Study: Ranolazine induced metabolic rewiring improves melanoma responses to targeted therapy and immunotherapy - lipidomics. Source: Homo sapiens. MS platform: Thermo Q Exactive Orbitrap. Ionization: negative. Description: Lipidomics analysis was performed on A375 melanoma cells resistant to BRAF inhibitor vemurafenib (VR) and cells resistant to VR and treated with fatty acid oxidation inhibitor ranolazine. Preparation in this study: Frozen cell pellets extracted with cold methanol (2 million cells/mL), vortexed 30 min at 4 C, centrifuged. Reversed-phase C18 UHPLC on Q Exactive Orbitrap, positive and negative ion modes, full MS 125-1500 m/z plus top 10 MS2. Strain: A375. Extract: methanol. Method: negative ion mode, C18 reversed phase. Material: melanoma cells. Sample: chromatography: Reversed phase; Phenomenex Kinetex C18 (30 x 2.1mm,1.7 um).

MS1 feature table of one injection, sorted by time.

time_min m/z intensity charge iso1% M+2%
4.58 158.1260 2.4e4 - - -
4.58 311.1145 3.2e4 - - -
4.58 435.2610 3.2e4 - - -
4.58 417.1924 3.0e4 - - -
4.58 478.2535 2.6e4 - - -
4.58 550.2514 2.5e4 - - -
4.58 465.2357 2.5e4 - - -
4.58 242.1115 2.5e4 - - -
4.59 139.0867 2.7e4 - - -
4.59 216.0130 2.7e4 - - -
4.59 228.1241 2.6e4 - - -
4.59 169.0976 2.6e4 - - -
4.60 533.2614 2.9e4 - - -
4.60 561.2915 2.5e4 - - -
4.60 593.3740 2.3e4 - - -
4.60 469.2803 2.3e4 - - -
4.60 297.2075 3.1e4 - - -
4.61 158.0815 2.6e4 - - -
4.61 455.3021 2.4e4 - - -
4.61 166.9931 4.6e4 - - -
4.61 559.3136 2.6e4 - - -
4.62 559.2763 2.8e4 - - -
4.63 415.1614 3.3e4 - - -
4.63 150.0664 3.3e4 - - -
4.63 545.2968 3.3e4 - - -
4.63 513.2698 2.9e4 - - -
4.63 425.2916 2.6e4 - - -
4.63 533.3524 2.5e4 - - -
4.63 295.1555 2.4e4 - - -
4.63 481.4268 2.4e4 - - -
4.63 141.0911 2.3e4 - - -
4.64 288.0312 7.7e4 - - -
4.64 515.2499 3.7e4 - - -
4.64 329.1759 3.2e4 - - -
4.64 453.2349 3.1e4 - - -
4.64 209.1293 2.9e4 - - -
4.64 371.2809 2.8e4 - - -
4.64 478.2533 2.7e4 - - -
4.64 369.2289 2.7e4 - - -
4.64 535.2773 2.7e4 - - -
4.64 499.2921 2.7e4 - - -
4.64 391.3058 2.6e4 - - -
4.64 374.1915 2.5e4 - - -
4.64 149.0711 2.5e4 - - -
4.64 181.0865 2.4e4 - - -
4.64 421.1871 2.3e4 - - -
4.64 300.1540 2.2e4 - - -
4.65 377.1828 2.7e4 - - -
4.65 522.2203 2.4e4 - - -
4.65 316.1487 2.4e4 - - -
4.65 311.1871 2.3e4 - - -
4.65 193.0866 2.2e4 - - -
4.65 157.0974 2.7e4 - - -
4.65 432.2332 2.5e4 - - -
4.65 168.0659 2.3e4 - - -
4.66 168.1023 3.5e4 - - -
4.66 375.2394 2.7e4 - - -
4.66 397.2965 2.6e4 - - -
4.66 172.0973 2.6e4 - - -
4.66 301.1444 2.3e4 - - -
4.67 183.0366 5.9e4 - - -
4.67 387.2395 2.3e4 - - -
4.67 357.2653 2.3e4 - - -
4.67 388.2074 2.3e4 - - -
4.68 304.0865 3.1e4 - - -
4.68 241.0719 3.0e4 - - -
4.68 431.2659 2.5e4 - - -
4.68 288.9951 2.3e4 - - -
4.69 319.1402 3.1e4 - - -
4.69 363.1671 2.6e4 - - -
4.69 575.3078 2.5e4 - - -
4.69 313.0933 2.3e4 - - -
4.70 189.0400 4.1e4 - - -
4.70 371.1355 3.7e4 - - -
4.70 403.1620 3.0e4 - - -
4.70 469.2444 2.8e4 - - -
4.70 215.0560 2.5e4 - - -
4.70 315.2181 2.9e4 - - -
4.70 399.3120 2.7e4 - - -
4.70 385.2967 2.5e4 - - -
4.70 483.3702 2.4e4 - - -
4.70 427.3436 2.4e4 - - -
4.70 531.2443 2.4e4 - - -
4.70 210.0440 2.1e4 - - -
4.71 225.9265 1.6e5 - - -
4.71 273.0986 1.1e5 - - -
4.71 404.1053 7.0e4 - - -
4.71 360.2397 6.3e4 - - -
4.71 303.1091 5.7e4 - - -
4.71 377.0863 5.4e4 - - -
4.71 275.1143 5.1e4 - - -
4.71 361.1514 4.8e4 - - -
4.71 301.0934 4.0e4 - - -
4.71 245.0669 3.6e4 - - -
4.71 198.9073 3.3e4 - - -
4.71 327.1092 3.3e4 - - -
4.71 273.1712 3.2e4 - - -
4.71 289.0936 3.0e4 - - -
4.71 347.1356 3.0e4 - - -
4.71 343.2494 2.9e4 - - -
4.71 357.1197 2.8e4 - - -
4.71 345.1197 2.7e4 - - -
4.71 234.9475 2.7e4 - - -
4.71 129.0183 2.7e4 - - -
4.71 203.0921 2.5e4 - - -
4.71 389.1466 2.3e4 - - -
4.71 470.2620 2.1e4 - - -
4.71 455.1918 2.0e4 - - -
4.72 209.9488 1.5e5 - - -
4.72 243.8995 1.3e5 - - -
4.72 159.0655 7.6e4 - - -
4.72 375.2942 3.9e4 - - -
4.72 216.0956 3.1e4 - - -
4.72 246.1067 2.5e4 - - -
4.72 257.0671 2.4e4 - - -
4.72 391.3170 2.0e4 - - -
4.72 231.9435 5.7e4 - - -
4.72 261.0984 5.5e4 - - -
4.72 245.8950 5.3e4 - - -
4.72 232.0907 2.6e4 - - -
4.72 185.0451 2.5e4 - - -
4.72 258.0235 2.4e4 - - -
4.73 235.9738 6.5e4 - - -
4.73 192.9582 3.6e4 - - -
4.73 203.0557 3.0e4 - - -
4.73 136.8907 2.9e4 - - -
4.73 222.9519 2.7e4 - - -
4.73 189.0764 2.3e4 - - -
4.73 277.1297 2.3e4 - - -
4.73 204.9242 1.8e4 - - -
4.74 234.9759 1.6e5 - - -
4.74 341.1095 1.6e5 - - -
4.74 236.9714 6.5e4 - - -
4.74 219.9775 6.3e4 - - -
4.74 202.9871 6.1e4 - - -
4.74 1403.9985 3.9e4 1 82 -
4.74 1430.0139 3.0e4 1 77 69
4.74 337.2369 2.8e4 - - -
4.74 185.9107 2.2e4 - - -
4.74 243.9532 8.3e4 - - -
4.74 299.0067 4.6e4 - - -
4.74 247.0825 3.7e4 - - -
4.74 220.9959 2.1e4 - - -
4.75 143.9905 9.0e4 - - -
4.75 305.0236 7.8e4 - - -
4.75 223.0200 7.3e4 - - -
4.75 181.9372 4.7e4 - - -
4.75 127.0002 3.5e4 - - -
4.75 291.0079 2.6e4 - - -
4.75 172.9573 2.2e4 - - -
4.75 154.9466 2.2e4 - - -
4.75 144.0269 2.0e4 - - -
4.75 171.0266 1.6e4 - - -
4.75 165.0273 1.5e4 - - -
4.76 168.0019 9.6e4 - - -
4.76 141.0523 7.0e4 - - -
4.76 200.9447 4.9e4 - - -
4.76 766.5400 2.6e4 - - -
4.76 288.8977 2.4e4 - - -
4.76 174.0013 1.6e4 - - -
4.76 744.5557 1.5e4 - - -
4.77 285.9232 1.5e4 - - -
4.77 237.1496 9.9e3 - - -
4.78 161.0811 1.6e4 - - -
4.78 701.4948 1.4e4 2 65 -
4.78 364.9514 1.1e4 - - -
4.78 260.8738 1.0e4 - - -
4.78 198.8968 2.7e4 - - -
4.78 276.8749 2.2e4 - - -
4.79 818.5931 3.3e4 1 60 -
4.79 844.6084 1.9e4 1 62 -
4.79 1479.9850 1.4e4 - - -
4.80 387.0267 4.1e4 - - -
4.80 282.9486 3.0e4 - - -
4.80 742.5406 1.9e4 - - -
4.80 885.5496 1.7e4 - - -
4.80 196.9011 1.3e4 - - -
4.80 182.9497 1.2e4 - - -
4.80 200.1369 1.1e4 - - -
4.80 175.0969 9.8e3 - - -
4.80 283.1667 4.5e4 - - -
4.80 269.1509 2.3e4 - - -
4.80 223.1450 2.0e4 - - -
4.80 226.1447 1.9e4 - - -
4.80 286.1664 1.9e4 - - -
4.80 328.9847 1.9e4 - - -
4.80 244.1555 1.7e4 - - -
4.80 345.0160 1.6e4 - - -
4.80 186.1130 1.6e4 - - -
4.80 482.7564 1.5e4 - - -
4.80 225.1243 1.4e4 - - -
4.80 410.9877 1.4e4 - - -
4.80 174.1128 1.3e4 - - -
4.80 156.0657 1.2e4 - - -
4.80 288.1821 1.2e4 - - -
4.80 197.0927 1.2e4 - - -
4.80 151.0867 1.0e4 - - -
4.81 170.1179 3.5e4 - - -
4.81 228.1605 2.8e4 - - -
4.81 760.5144 2.8e4 - - -
